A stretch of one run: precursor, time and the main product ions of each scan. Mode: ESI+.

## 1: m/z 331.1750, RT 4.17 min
m=197.9293 h=100
m=115.9713 h=81
m=274.9932 h=63
m=247.0042 h=56
m=232.9206 h=55
m=255.8782 h=55
m=204.9527 h=44
m=172.8602 h=43
m=242.0136 h=39
m=272.9735 h=37
m=250.9584 h=35
m=244.9285 h=32
m=249.0751 h=30
m=124.9302 h=28
m=222.9601 h=27
m=238.8835 h=25
m=291.9700 h=25
m=290.0550 h=24
m=315.0346 h=22
m=231.9110 h=22
m=190.8787 h=22
m=142.9223 h=21
m=208.9186 h=21
m=195.8207 h=20
m=254.8663 h=20
m=200.9716 h=19
m=290.0966 h=19
m=202.8722 h=18

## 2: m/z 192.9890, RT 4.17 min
m=113.9638 h=100
m=72.9387 h=22
m=149.0206 h=18
m=155.0317 h=8
m=111.9626 h=6

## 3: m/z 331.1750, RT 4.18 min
m=232.9104 h=100
m=197.9304 h=96
m=231.9164 h=85
m=234.9185 h=69
m=204.9538 h=69
m=137.9664 h=66
m=195.9318 h=56
m=248.8654 h=51
m=250.9226 h=50
m=246.9942 h=47
m=246.8701 h=46
m=254.8634 h=46
m=214.9308 h=44
m=196.9269 h=41
m=291.9672 h=39
m=299.1975 h=36
m=315.0690 h=36
m=212.9273 h=34
m=248.9253 h=31
m=158.9232 h=30
m=257.8149 h=30
m=205.0757 h=29
m=249.8626 h=29
m=288.1273 h=28
m=263.9957 h=27
m=186.0016 h=25
m=295.1290 h=24
m=199.9847 h=24

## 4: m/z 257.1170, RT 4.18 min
m=133.0026 h=100
m=175.0901 h=53
m=219.0536 h=47
m=109.0707 h=38
m=215.0864 h=35
m=197.0427 h=29
m=93.0115 h=24
m=156.9755 h=23
m=180.9609 h=19
m=201.1728 h=19
m=159.0292 h=15
m=137.9619 h=14
m=174.0220 h=14
m=182.1066 h=14
m=168.9455 h=13
m=184.0395 h=13
m=243.0970 h=13
m=152.9542 h=12
m=194.1125 h=12
m=199.0199 h=12
m=239.1796 h=12
m=217.9508 h=11
m=161.9500 h=11
m=211.0259 h=10
m=190.9933 h=9
m=164.9871 h=9
m=174.9668 h=9
m=131.0792 h=9

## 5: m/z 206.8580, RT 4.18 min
m=96.9619 h=100
m=169.0445 h=70
m=138.9623 h=65
m=166.9621 h=49
m=120.9643 h=45
m=126.9014 h=43
m=128.9486 h=42
m=124.0833 h=30
m=187.0523 h=26
m=167.9324 h=24
m=126.9541 h=20
m=128.9570 h=19
m=193.1267 h=16
m=125.0140 h=13
m=194.9660 h=11
m=73.9460 h=10
m=165.9800 h=10
m=161.0629 h=9
m=125.0622 h=9
m=136.9883 h=9
m=191.0802 h=9
m=165.0713 h=8
m=137.9646 h=7
m=149.0975 h=7
m=132.0449 h=7
m=84.9658 h=7
m=124.9617 h=7
m=190.0300 h=7

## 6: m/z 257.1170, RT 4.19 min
m=132.9996 h=100
m=199.0219 h=43
m=152.9415 h=42
m=218.9227 h=34
m=175.0849 h=31
m=155.0302 h=26
m=175.9715 h=25
m=200.9077 h=25
m=153.0480 h=24
m=219.0533 h=20
m=150.9301 h=19
m=155.0854 h=18
m=178.9213 h=18
m=217.9931 h=17
m=219.0702 h=16
m=215.0836 h=16
m=168.9508 h=15
m=197.0372 h=14
m=181.9795 h=14
m=174.9642 h=13
m=219.0097 h=13
m=126.9598 h=13
m=133.9752 h=12
m=227.9773 h=10
m=240.1877 h=10
m=140.9510 h=10
m=159.1158 h=10
m=125.9685 h=10

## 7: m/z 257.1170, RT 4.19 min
m=133.0040 h=100
m=201.9215 h=92
m=197.0399 h=88
m=219.0562 h=69
m=199.0147 h=47
m=173.9375 h=45
m=174.0204 h=38
m=182.0703 h=34
m=113.9666 h=33
m=173.0006 h=31
m=218.9670 h=28
m=217.0438 h=27
m=198.0486 h=26
m=157.0481 h=26
m=156.9988 h=25
m=156.9202 h=25
m=218.0140 h=24
m=152.9386 h=23
m=167.9469 h=23
m=140.9540 h=23
m=173.1372 h=23
m=165.1095 h=20
m=167.9912 h=18
m=190.9084 h=18
m=201.0464 h=18
m=201.9085 h=18
m=153.0493 h=18
m=217.0590 h=18

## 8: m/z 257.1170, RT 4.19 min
m=218.9174 h=100
m=219.0578 h=62
m=197.0223 h=60
m=159.0320 h=55
m=123.0368 h=50
m=241.0706 h=45
m=175.0972 h=38
m=231.0834 h=37
m=199.0181 h=36
m=156.9597 h=35
m=175.2122 h=34
m=171.0588 h=33
m=198.0487 h=33
m=215.0514 h=32
m=134.8599 h=32
m=100.0170 h=31
m=203.1735 h=30
m=215.0646 h=30
m=155.0846 h=28
m=168.9538 h=28
m=174.9621 h=27
m=175.9414 h=27
m=171.0242 h=26
m=215.0147 h=26
m=218.0115 h=25
m=201.9139 h=24
m=96.9412 h=22
m=238.1302 h=22

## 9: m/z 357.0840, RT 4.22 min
m=311.1097 h=100
m=285.0934 h=12
m=251.9397 h=10
m=312.1167 h=7
m=237.1821 h=7
m=210.9276 h=7
m=223.0921 h=6
m=276.9176 h=6
m=76.0394 h=5
m=155.0722 h=5
m=119.0703 h=4
m=348.9515 h=4
m=283.9266 h=4
m=230.8686 h=4

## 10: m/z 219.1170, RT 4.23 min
m=203.1420 h=100
m=96.9616 h=58
m=95.9766 h=18
m=137.9870 h=16
m=179.9843 h=11
m=204.1478 h=7
m=126.9562 h=6
m=175.1448 h=6
m=120.0949 h=5
m=175.1033 h=5
m=109.0938 h=4
m=119.0845 h=4
m=139.9639 h=4

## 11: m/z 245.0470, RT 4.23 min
m=155.0710 h=100
m=188.9063 h=78
m=206.9181 h=62
m=73.0308 h=28
m=144.9087 h=19
m=156.0792 h=17
m=203.0704 h=15
m=207.0558 h=15
m=157.0432 h=11
m=159.0282 h=11
m=186.9177 h=10
m=173.0776 h=10
m=186.0396 h=9
m=143.9931 h=9
m=111.0425 h=9
m=227.1778 h=8
m=182.1057 h=8
m=127.0438 h=8
m=224.9249 h=8
m=194.9530 h=7
m=127.0739 h=7
m=73.0245 h=7
m=176.9292 h=6
m=164.9047 h=6
m=101.0620 h=6
m=133.9245 h=6
m=160.1148 h=6
m=165.8725 h=6

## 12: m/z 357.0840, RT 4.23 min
m=311.1101 h=100
m=285.0937 h=26
m=312.1130 h=19
m=290.0391 h=6
m=319.0047 h=5

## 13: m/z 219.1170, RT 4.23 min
m=203.1430 h=100
m=96.9618 h=35
m=204.1441 h=17
m=137.9883 h=17
m=95.9736 h=9

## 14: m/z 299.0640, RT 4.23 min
m=173.8713 h=100
m=259.0756 h=97
m=134.0301 h=90
m=257.0879 h=69
m=253.0032 h=60
m=142.9156 h=57
m=176.0048 h=55
m=129.8795 h=51
m=257.2710 h=51
m=153.0497 h=48
m=188.9048 h=41
m=260.0871 h=41
m=216.9023 h=40
m=258.8861 h=39
m=215.8622 h=38
m=84.0738 h=38
m=214.9233 h=36
m=218.9475 h=34
m=281.0505 h=30
m=240.8814 h=29
m=215.0745 h=27
m=218.8729 h=26
m=201.0449 h=24
m=220.9296 h=24
m=257.1060 h=23
m=260.0726 h=23
m=241.0697 h=22
m=172.9314 h=21

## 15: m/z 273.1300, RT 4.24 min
m=188.9051 h=100
m=193.0078 h=34
m=234.9092 h=31
m=206.9152 h=31
m=193.9291 h=28
m=225.8633 h=23
m=186.9064 h=21
m=175.9183 h=18
m=201.2584 h=18
m=204.9217 h=16
m=172.9329 h=15
m=193.9106 h=15
m=152.9081 h=14
m=232.0785 h=13
m=137.9590 h=13
m=252.9240 h=11
m=190.9512 h=11
m=113.9613 h=11
m=236.0723 h=11
m=212.8829 h=10
m=109.9665 h=10
m=232.9245 h=10
m=168.8761 h=9
m=191.9331 h=9
m=201.9798 h=9
m=137.1078 h=8
m=235.1675 h=8
m=131.0327 h=8

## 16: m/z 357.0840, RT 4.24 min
m=311.1115 h=100
m=312.1136 h=13
m=285.0999 h=10
m=289.1289 h=8

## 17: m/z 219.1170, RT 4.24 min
m=203.1429 h=100
m=96.9611 h=29
m=137.9874 h=21
m=204.1455 h=11
m=95.9732 h=10
m=188.1205 h=8
m=128.9514 h=6
m=175.1538 h=6
m=182.0763 h=5
m=178.0110 h=4
m=133.1011 h=4

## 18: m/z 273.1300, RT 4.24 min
m=188.9076 h=100
m=234.9108 h=94
m=206.9170 h=61
m=193.9324 h=52
m=233.9753 h=36
m=175.9160 h=33
m=194.9563 h=33
m=243.8697 h=32
m=254.1006 h=27
m=189.0449 h=25
m=255.1766 h=24
m=193.0105 h=21
m=234.0169 h=19
m=193.9078 h=19
m=137.9673 h=18
m=144.9173 h=18
m=213.0448 h=17
m=162.9115 h=17
m=166.0065 h=17
m=163.0449 h=17
m=192.9487 h=16
m=266.8925 h=16
m=256.1826 h=16
m=193.0994 h=15
m=259.0763 h=14
m=136.8912 h=14
m=161.9101 h=14
m=172.8613 h=14

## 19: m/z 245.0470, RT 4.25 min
m=155.0729 h=100
m=188.9048 h=54
m=206.9131 h=49
m=206.0056 h=23
m=178.9234 h=18
m=73.0306 h=17
m=144.9184 h=16
m=187.0215 h=16
m=161.9172 h=16
m=207.0088 h=14
m=205.9138 h=14
m=163.9406 h=13
m=173.0781 h=11
m=111.0484 h=10
m=156.0764 h=9
m=127.0760 h=9
m=160.9954 h=9
m=186.9135 h=8
m=164.9047 h=7
m=208.0073 h=7
m=175.0154 h=7
m=204.1147 h=7
m=203.0624 h=7
m=159.0220 h=6
m=83.0490 h=6
m=224.9232 h=6
m=225.0727 h=6
m=165.9857 h=5

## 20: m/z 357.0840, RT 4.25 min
m=311.1094 h=100
m=285.0988 h=15
m=312.1234 h=10
m=285.0825 h=6
m=258.9496 h=6
m=289.1236 h=5
m=258.9199 h=4

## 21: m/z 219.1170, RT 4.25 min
m=203.1428 h=100
m=96.9635 h=78
m=137.9864 h=27
m=97.9718 h=17
m=79.0240 h=16
m=204.1445 h=15
m=95.9731 h=14
m=98.9371 h=12
m=161.1359 h=10
m=139.9665 h=9
m=178.0128 h=8
m=128.9474 h=7
m=121.0985 h=6
m=94.9635 h=5
m=179.1158 h=5
m=177.0418 h=5
m=149.0982 h=5
m=175.0429 h=5
m=201.0472 h=5
m=111.9684 h=5
m=95.0387 h=4
m=145.1059 h=4

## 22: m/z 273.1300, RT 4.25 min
m=188.9066 h=100
m=206.9182 h=57
m=234.9090 h=41
m=190.9491 h=20
m=234.0020 h=19
m=256.1340 h=19
m=150.9424 h=18
m=193.9273 h=18
m=175.9124 h=18
m=175.9251 h=17
m=183.0815 h=17
m=144.9175 h=17
m=193.9358 h=16
m=186.9129 h=13
m=181.9114 h=13
m=193.9093 h=13
m=158.9161 h=13
m=172.9349 h=13
m=254.0960 h=12
m=225.8607 h=11
m=194.9580 h=11
m=273.1266 h=11
m=170.0751 h=11
m=188.0770 h=11
m=149.9129 h=11
m=137.9585 h=10
m=95.0829 h=10
m=226.8677 h=10

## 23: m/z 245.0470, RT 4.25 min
m=188.9058 h=100
m=155.0703 h=54
m=206.9181 h=43
m=115.9421 h=29
m=185.0301 h=23
m=160.9859 h=21
m=144.9170 h=19
m=178.9210 h=18
m=137.0599 h=16
m=160.9116 h=13
m=204.9239 h=12
m=158.0111 h=11
m=203.0217 h=10
m=212.0597 h=10
m=206.0053 h=9
m=105.0327 h=8
m=74.0352 h=8
m=163.0090 h=8
m=131.0107 h=8
m=187.9145 h=8
m=184.0169 h=7
m=205.9334 h=7
m=142.9187 h=7
m=188.1162 h=7
m=204.0056 h=7
m=115.9696 h=7
m=206.0367 h=7
m=162.9552 h=6

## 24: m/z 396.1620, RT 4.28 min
m=155.0715 h=100
m=111.0440 h=56
m=317.9548 h=41
m=156.0729 h=36
m=276.9877 h=35
m=343.0215 h=25
m=218.8654 h=21
m=260.9388 h=21
m=333.0056 h=21
m=290.1359 h=20
m=313.1981 h=20
m=217.1076 h=18
m=289.1317 h=16
m=73.0285 h=16
m=264.9919 h=16
m=309.9366 h=15
m=356.0314 h=15
m=357.0131 h=15
m=297.0725 h=14
m=254.9057 h=14
m=353.1251 h=14
m=354.2157 h=13
m=316.8996 h=13
m=338.2514 h=13
m=149.0149 h=12
m=317.8748 h=12
m=358.9472 h=12
m=267.9054 h=11

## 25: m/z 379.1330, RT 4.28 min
m=254.2045 h=100
m=340.2120 h=86
m=340.2351 h=85
m=341.0976 h=60
m=299.1945 h=44
m=322.8915 h=26
m=239.9465 h=25
m=296.9797 h=25
m=341.1748 h=23
m=185.9961 h=22
m=296.8330 h=22
m=362.0974 h=21
m=135.0427 h=20
m=341.0215 h=19
m=337.1690 h=18
m=290.9264 h=18
m=290.9896 h=17
m=310.0321 h=16
m=256.8823 h=16
m=355.0192 h=16
m=155.0771 h=15
m=209.9925 h=15
m=220.8736 h=15
m=300.1876 h=15
m=254.8606 h=15
m=204.0439 h=14
m=252.8959 h=14
m=286.8453 h=14

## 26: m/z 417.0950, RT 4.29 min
m=334.8370 h=100
m=304.9508 h=33
m=290.8545 h=32
m=313.3802 h=26
m=316.9900 h=25
m=338.9214 h=23
m=270.8914 h=23
m=204.9776 h=22
m=377.1637 h=21
m=211.9613 h=20
m=335.0260 h=20
m=260.8448 h=20
m=219.9048 h=18
m=294.9236 h=18
m=265.9432 h=17
m=348.9060 h=17
m=311.0200 h=16
m=357.2374 h=16
m=336.8203 h=15
m=208.9985 h=15
m=216.8550 h=15
m=261.9375 h=15
m=376.2143 h=15
m=260.8281 h=15
m=190.8965 h=15
m=296.8970 h=15
m=334.9986 h=14
m=392.9170 h=14

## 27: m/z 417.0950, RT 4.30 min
m=334.8423 h=100
m=293.0079 h=60
m=335.0752 h=59
m=283.3495 h=49
m=260.8383 h=38
m=359.1187 h=34
m=291.8482 h=31
m=327.3283 h=30
m=282.0201 h=30
m=255.8845 h=27
m=299.9897 h=23
m=338.9360 h=23
m=183.9746 h=22
m=297.1402 h=22
m=273.1712 h=22
m=359.9700 h=21
m=165.0769 h=19
m=331.9694 h=19
m=248.9984 h=18
m=315.8657 h=18
m=359.2138 h=17
m=293.9407 h=16
m=138.9867 h=16
m=261.9370 h=16
m=333.8280 h=16
m=277.8459 h=15
m=282.8733 h=15
m=308.9724 h=15

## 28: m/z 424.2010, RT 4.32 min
m=343.0702 h=100
m=384.0565 h=71
m=387.2542 h=49
m=344.9385 h=44
m=253.8282 h=36
m=226.9868 h=30
m=340.9484 h=30
m=341.0174 h=30
m=313.1979 h=29
m=337.0874 h=28
m=344.3810 h=27
m=157.9924 h=26
m=242.0017 h=26
m=256.8978 h=24
m=300.3065 h=20
m=386.0224 h=19
m=385.3489 h=18
m=284.9532 h=18
m=331.8514 h=18
m=294.7422 h=17
m=300.9219 h=17
m=295.8987 h=16
m=359.2308 h=16
m=379.1686 h=16
m=320.8893 h=15
m=259.8448 h=15
m=341.8340 h=15
m=380.2088 h=15

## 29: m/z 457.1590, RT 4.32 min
m=285.0941 h=100
m=411.1694 h=73
m=311.1071 h=40
m=397.2433 h=39
m=285.1066 h=33
m=412.1793 h=33
m=299.2003 h=30
m=241.7782 h=29
m=375.8398 h=29
m=390.7861 h=22
m=219.0830 h=22
m=411.3853 h=21
m=133.1791 h=20
m=74.9674 h=19
m=385.1428 h=19
m=249.2073 h=18
m=424.9907 h=18
m=274.8196 h=18
m=377.8294 h=18
m=411.2851 h=18
m=252.7558 h=17
m=310.3759 h=16
m=285.0766 h=16
m=77.0420 h=16
m=223.0827 h=14
m=131.8703 h=14
m=160.9892 h=14
m=418.2557 h=14

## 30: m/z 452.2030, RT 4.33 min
m=173.0811 h=100
m=289.1301 h=58
m=245.1009 h=58
m=413.2654 h=37
m=155.0716 h=33
m=111.0452 h=22
m=217.1078 h=20
m=290.1291 h=12
m=305.8846 h=9
m=218.1182 h=9
m=409.1304 h=8
m=307.1351 h=8
m=174.0828 h=8
m=371.1716 h=8
m=397.1552 h=8
m=352.8663 h=7
m=129.0567 h=7
m=171.0635 h=7
m=325.2429 h=7
m=407.1373 h=6
m=172.0714 h=6
m=338.9835 h=6
m=380.9700 h=6
m=382.2309 h=6
m=325.9536 h=6
m=392.9787 h=6
m=334.9689 h=6
m=385.0269 h=5

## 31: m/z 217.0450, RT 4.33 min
m=96.9624 h=100
m=137.9913 h=61
m=133.9254 h=54
m=137.9792 h=36
m=155.0700 h=33
m=176.9240 h=24
m=178.0113 h=23
m=160.0056 h=22
m=131.0234 h=21
m=201.0361 h=15
m=203.1565 h=13
m=89.0262 h=12
m=128.9490 h=11
m=92.9022 h=11
m=149.0372 h=11
m=131.0371 h=11
m=130.0056 h=10
m=151.9416 h=10
m=168.0749 h=10
m=133.1077 h=9
m=177.0184 h=9
m=178.1706 h=9
m=135.9351 h=9
m=141.0028 h=8
m=175.0443 h=8
m=134.9356 h=8
m=139.0317 h=8
m=172.0597 h=7

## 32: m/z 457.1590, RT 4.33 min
m=411.1625 h=100
m=412.9630 h=21
m=440.0925 h=15
m=379.9389 h=14
m=385.1462 h=14
m=285.0801 h=13
m=288.0300 h=11
m=333.8435 h=11
m=405.7860 h=11
m=418.2582 h=10
m=369.2631 h=9
m=308.9223 h=9
m=311.1149 h=9
m=285.0902 h=9
m=401.0552 h=9
m=401.9364 h=9
m=285.1056 h=8
m=286.0953 h=8
m=434.2662 h=8
m=267.0381 h=8
m=337.0506 h=8
m=372.0304 h=7
m=419.1793 h=7
m=199.0053 h=7
m=173.0864 h=7
m=219.0816 h=7
m=335.0285 h=6
m=336.3901 h=6

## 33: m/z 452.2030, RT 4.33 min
m=245.1034 h=100
m=173.0817 h=88
m=217.1078 h=54
m=155.0718 h=47
m=111.0421 h=41
m=73.0304 h=28
m=289.1280 h=21
m=218.1087 h=19
m=389.1765 h=19
m=275.0580 h=15
m=202.8711 h=14
m=413.2559 h=14
m=413.2750 h=13
m=270.9714 h=13
m=438.0110 h=12
m=278.8818 h=12
m=280.9735 h=11
m=220.1414 h=10
m=435.3278 h=10
m=337.0984 h=10
m=227.0876 h=10
m=137.0637 h=10
m=323.8215 h=10
m=431.2200 h=9
m=215.0617 h=9
m=174.0898 h=9
m=312.9142 h=9
m=329.8969 h=9

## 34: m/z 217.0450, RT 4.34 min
m=96.9617 h=100
m=133.9276 h=85
m=137.9866 h=76
m=155.0726 h=27
m=178.0135 h=22
m=128.9535 h=15
m=53.9372 h=15
m=173.0806 h=14
m=135.9269 h=12
m=135.9948 h=11
m=92.9001 h=10
m=131.0046 h=10
m=134.9303 h=9
m=138.9637 h=9
m=203.1451 h=9
m=203.1819 h=9
m=55.9350 h=8
m=120.0852 h=8
m=175.0544 h=7
m=95.9769 h=6
m=178.9531 h=6
m=144.0713 h=6
m=179.0287 h=6
m=157.0433 h=6
m=141.0112 h=5
m=132.9660 h=5
m=137.0600 h=5
m=88.9840 h=4

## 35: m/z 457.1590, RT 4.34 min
m=411.1629 h=100
m=412.1718 h=46
m=372.0617 h=38
m=385.1522 h=30
m=288.0324 h=29
m=335.3523 h=29
m=299.3335 h=25
m=313.0544 h=23
m=289.1294 h=21
m=358.8996 h=17
m=342.9732 h=16
m=377.1920 h=16
m=331.3373 h=15
m=344.9438 h=15
m=397.0425 h=15
m=397.2417 h=15
m=413.1610 h=14
m=285.1239 h=13
m=329.9395 h=13
m=369.9210 h=13
m=329.9563 h=13
m=369.2623 h=13
m=417.1425 h=13
m=230.9020 h=12
m=402.9746 h=12
m=379.1031 h=12
m=286.9605 h=11
m=415.1782 h=11

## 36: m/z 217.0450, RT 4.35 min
m=96.9619 h=100
m=133.9265 h=48
m=155.0694 h=31
m=178.0093 h=29
m=135.9265 h=22
m=137.9951 h=18
m=137.9833 h=17
m=92.9007 h=16
m=203.1440 h=15
m=116.0041 h=14
m=203.1263 h=10
m=111.0472 h=10
m=97.9685 h=8
m=134.0515 h=8
m=135.9966 h=7
m=147.0206 h=7
m=55.9367 h=7
m=91.0522 h=7
m=98.9571 h=6
m=113.0624 h=6
m=128.9487 h=6
m=53.9346 h=6
m=138.9926 h=5
m=198.9581 h=5
m=98.9377 h=4

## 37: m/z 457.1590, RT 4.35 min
m=411.1676 h=100
m=350.3610 h=53
m=219.0778 h=51
m=144.9662 h=33
m=298.9120 h=33
m=366.9509 h=33
m=294.9922 h=31
m=358.7809 h=30
m=326.2833 h=29
m=370.2527 h=28
m=397.2561 h=25
m=415.2712 h=24
m=269.9246 h=24
m=385.1447 h=23
m=135.0414 h=23
m=245.8718 h=20
m=293.3417 h=20
m=374.8730 h=20
m=272.9125 h=18
m=107.0892 h=18
m=245.1007 h=17
m=412.1663 h=17
m=439.2013 h=17
m=311.1166 h=17
m=324.0887 h=17
m=202.1092 h=16
m=368.9102 h=16
m=376.1689 h=16

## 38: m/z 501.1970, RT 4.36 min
m=501.1967 h=100
m=386.8290 h=13
m=381.1164 h=9
m=373.0365 h=7
m=422.1394 h=6
m=461.2251 h=4
m=373.1404 h=4
m=461.1770 h=4
m=358.9689 h=4
m=308.8751 h=4
m=342.9238 h=4
m=375.8447 h=3
m=392.8066 h=3
m=399.3010 h=3
m=444.2460 h=3
m=460.8992 h=3
m=334.8384 h=3
m=449.8960 h=3
m=384.8471 h=3
m=324.3516 h=3
m=379.1167 h=3
m=379.9256 h=3
m=499.3410 h=3
m=277.3213 h=3
m=327.2888 h=3
m=329.9361 h=3
m=333.9681 h=3
m=394.3907 h=3

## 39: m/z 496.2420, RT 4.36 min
m=155.0693 h=100
m=173.0856 h=94
m=433.0921 h=67
m=217.1052 h=64
m=289.1280 h=64
m=173.0765 h=37
m=378.7754 h=31
m=352.0332 h=28
m=324.7554 h=27
m=390.9436 h=26
m=413.1661 h=24
m=456.2991 h=24
m=466.4233 h=24
m=398.0375 h=23
m=472.7784 h=23
m=111.0497 h=23
m=395.8475 h=22
m=411.0674 h=21
m=457.1919 h=21
m=394.4208 h=21
m=111.0413 h=20
m=345.1431 h=20
m=357.4118 h=19
m=337.8563 h=17
m=340.8660 h=16
m=345.3768 h=16
m=374.9472 h=16
m=264.8144 h=15

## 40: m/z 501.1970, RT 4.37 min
m=501.1971 h=100
m=461.1946 h=11
m=297.9857 h=8
m=210.1872 h=6
m=448.9394 h=6
m=412.9305 h=5
m=372.9813 h=5
m=399.8242 h=5
m=352.8127 h=4
m=458.1772 h=4
m=282.0408 h=4
m=328.3394 h=4
m=376.8061 h=4
m=318.8464 h=4
m=457.1313 h=4
m=381.1131 h=4
m=462.2285 h=4
m=460.8906 h=4
m=381.1286 h=4
m=315.0119 h=4
m=483.0450 h=3
m=143.0891 h=3
m=291.0250 h=3
m=333.0364 h=3
m=392.8873 h=3
m=307.9768 h=3
m=269.9424 h=3
m=242.7878 h=3

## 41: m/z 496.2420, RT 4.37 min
m=289.1245 h=100
m=155.0699 h=71
m=329.8984 h=65
m=217.1059 h=62
m=356.8770 h=56
m=173.0838 h=42
m=290.1395 h=40
m=429.8810 h=31
m=366.3268 h=30
m=343.8713 h=29
m=416.1003 h=29
m=416.8268 h=27
m=303.9689 h=26
m=289.3300 h=24
m=163.0759 h=23
m=419.8493 h=23
m=422.9842 h=23
m=436.8387 h=23
m=389.3507 h=23
m=128.0833 h=22
m=456.2531 h=20
m=250.0800 h=19
m=286.0793 h=18
m=397.4746 h=18
m=412.0651 h=18
m=423.4852 h=18
m=138.9903 h=17
m=281.7933 h=17

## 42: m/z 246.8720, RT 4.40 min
m=206.9181 h=100
m=188.9086 h=84
m=144.9190 h=64
m=143.0334 h=46
m=160.9140 h=41
m=187.0159 h=40
m=166.9662 h=32
m=176.0169 h=31
m=187.0249 h=28
m=141.0468 h=24
m=165.9797 h=24
m=187.9055 h=24
m=232.9856 h=24
m=204.9498 h=22
m=230.0825 h=22
m=168.1087 h=22
m=206.0066 h=20
m=208.0860 h=17
m=236.9351 h=17
m=188.0000 h=16
m=103.9607 h=16
m=143.0227 h=16
m=205.9102 h=15
m=187.0578 h=15
m=168.9475 h=14
m=229.1080 h=14
m=155.0320 h=13
m=148.0837 h=13

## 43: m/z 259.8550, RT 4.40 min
m=133.0027 h=100
m=160.9626 h=54
m=222.9651 h=45
m=204.9506 h=36
m=178.9244 h=21
m=146.1018 h=19
m=180.9602 h=18
m=232.8788 h=16
m=233.0813 h=14
m=143.0789 h=13
m=178.0613 h=13
m=171.0260 h=13
m=154.9070 h=12
m=204.9360 h=12
m=151.0110 h=12
m=219.9320 h=11
m=159.0308 h=11
m=201.9103 h=11
m=126.9244 h=10
m=138.0134 h=10
m=178.9814 h=10
m=197.0340 h=10
m=218.9387 h=9
m=183.9736 h=9
m=135.0383 h=9
m=176.9516 h=9
m=201.0340 h=8
m=156.9089 h=8

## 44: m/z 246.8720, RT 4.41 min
m=188.9087 h=100
m=206.9168 h=41
m=144.9151 h=17
m=164.9018 h=11
m=148.9608 h=11
m=206.0004 h=9
m=214.1001 h=9
m=188.0226 h=7
m=162.0210 h=7
m=186.9078 h=7
m=115.9553 h=6
m=166.0527 h=6
m=160.9117 h=6
m=187.1048 h=5
m=105.0697 h=5
m=168.9473 h=5
m=201.1280 h=5
m=184.9695 h=5
m=164.9253 h=4
m=207.9986 h=4

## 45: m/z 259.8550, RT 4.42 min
m=133.0051 h=100
m=204.9494 h=94
m=160.9607 h=79
m=184.9783 h=41
m=219.0487 h=37
m=160.9111 h=31
m=222.9597 h=24
m=178.9703 h=18
m=109.0587 h=17
m=258.2150 h=17
m=220.0737 h=17
m=122.0585 h=15
m=154.9893 h=15
m=82.9376 h=12
m=147.0318 h=12
m=194.9689 h=12
m=202.9109 h=11
m=215.0489 h=11
m=174.0015 h=10
m=222.9771 h=10
m=150.9105 h=9
m=201.9208 h=9
m=161.9132 h=9
m=116.9691 h=9
m=219.9435 h=9
m=205.9544 h=9
m=99.0164 h=8
m=179.0298 h=8

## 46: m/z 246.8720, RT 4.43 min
m=188.9060 h=100
m=206.9174 h=49
m=144.9151 h=17
m=205.0066 h=16
m=156.9914 h=13
m=158.9602 h=12
m=187.0274 h=11
m=190.9343 h=10
m=207.0263 h=9
m=149.9106 h=8
m=160.9108 h=8
m=187.0136 h=8
m=204.9171 h=8
m=200.0133 h=8
m=208.9998 h=8
m=178.9206 h=7
m=191.0222 h=7
m=144.0330 h=7
m=158.0644 h=7
m=160.0206 h=7
m=111.0450 h=6
m=186.9185 h=6
m=189.9770 h=6
m=203.0040 h=6
m=205.9077 h=6
m=158.0384 h=5
m=204.1527 h=5
m=208.9839 h=5

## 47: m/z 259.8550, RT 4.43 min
m=204.9516 h=100
m=133.0013 h=57
m=160.9593 h=43
m=226.1007 h=41
m=160.9155 h=38
m=222.9642 h=37
m=237.0441 h=28
m=180.9936 h=26
m=242.1588 h=20
m=58.0662 h=18
m=218.9812 h=18
m=218.0127 h=17
m=204.9717 h=16
m=176.9241 h=14
m=173.0396 h=13
m=218.9602 h=13
m=221.9945 h=13
m=123.1226 h=12
m=188.9102 h=12
m=218.9038 h=12
m=221.0497 h=11
m=220.0415 h=11
m=133.9806 h=11
m=198.8686 h=11
m=105.0153 h=10
m=115.0062 h=10
m=144.9222 h=10
m=201.8683 h=10

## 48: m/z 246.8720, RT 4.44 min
m=188.9079 h=100
m=206.9133 h=50
m=206.0072 h=16
m=105.0829 h=13
m=210.9129 h=12
m=144.9160 h=12
m=165.0337 h=9
m=121.0258 h=9
m=203.0368 h=6
m=225.8628 h=6
m=165.0151 h=6
m=160.9093 h=6
m=211.0239 h=5
m=163.9604 h=5
m=231.1724 h=5
m=184.0578 h=5
m=187.0172 h=4
m=83.0485 h=4
m=99.9572 h=4
m=204.9238 h=4

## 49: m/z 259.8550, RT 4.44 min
m=204.9517 h=100
m=133.0025 h=66
m=222.9640 h=25
m=160.9591 h=16
m=222.9504 h=13
m=150.9792 h=13
m=165.9656 h=9
m=157.9292 h=9
m=244.1677 h=8
m=171.0259 h=7
m=143.0846 h=7
m=219.0573 h=7
m=155.0774 h=7
m=60.0044 h=6
m=158.9444 h=6
m=222.0312 h=6
m=136.9275 h=6
m=243.1038 h=6
m=178.9207 h=6
m=221.1338 h=5
m=182.9419 h=5
m=160.9712 h=5
m=84.0818 h=5
m=218.9935 h=5
m=179.9887 h=4
m=221.9872 h=4
m=243.0922 h=4
m=131.9298 h=4

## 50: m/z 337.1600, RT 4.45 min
m=299.1447 h=100
m=218.9595 h=53
m=304.2227 h=47
m=229.0572 h=37
m=229.8686 h=37
m=212.8784 h=32
m=149.0232 h=30
m=159.0246 h=30
m=145.1057 h=29
m=235.0912 h=29
m=293.1646 h=28
m=145.8804 h=28
m=298.2032 h=26
m=105.0805 h=25
m=257.2635 h=25
m=206.9749 h=25
m=227.9659 h=25
m=258.8559 h=25
m=229.0922 h=24
m=249.9225 h=24
m=252.2357 h=24
m=277.2216 h=24
m=280.9726 h=24
m=298.0531 h=24
m=287.2007 h=22
m=299.0605 h=22
m=209.1028 h=22
m=241.1893 h=22

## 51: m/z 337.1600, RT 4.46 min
m=287.2065 h=100
m=277.0571 h=55
m=217.8645 h=44
m=179.1452 h=43
m=258.8607 h=35
m=289.0587 h=34
m=299.9913 h=33
m=254.8332 h=32
m=304.2186 h=31
m=214.9403 h=29
m=210.8633 h=28
m=310.7043 h=28
m=195.0131 h=27
m=300.1647 h=27
m=174.1289 h=26
m=151.8898 h=24
m=296.8562 h=24
m=298.1575 h=24
m=299.1427 h=24
m=286.2226 h=24
m=225.9489 h=23
m=296.1519 h=22
m=192.9062 h=22
m=298.0447 h=21
m=270.9609 h=20
m=321.2532 h=20
m=159.1209 h=19
m=199.8874 h=19

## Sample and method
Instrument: Xevo TQ MS
Study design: Pure cultures of the hyperparasitic fungus Lecanicillium psalliotae were grown on different solid substrates (oats, brown rice, white rice, coffee) to compare their metabolite profiles. Runs include blanks and a pooled QC.
Run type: blank
Data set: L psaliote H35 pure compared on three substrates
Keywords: Hyperparasite fungi
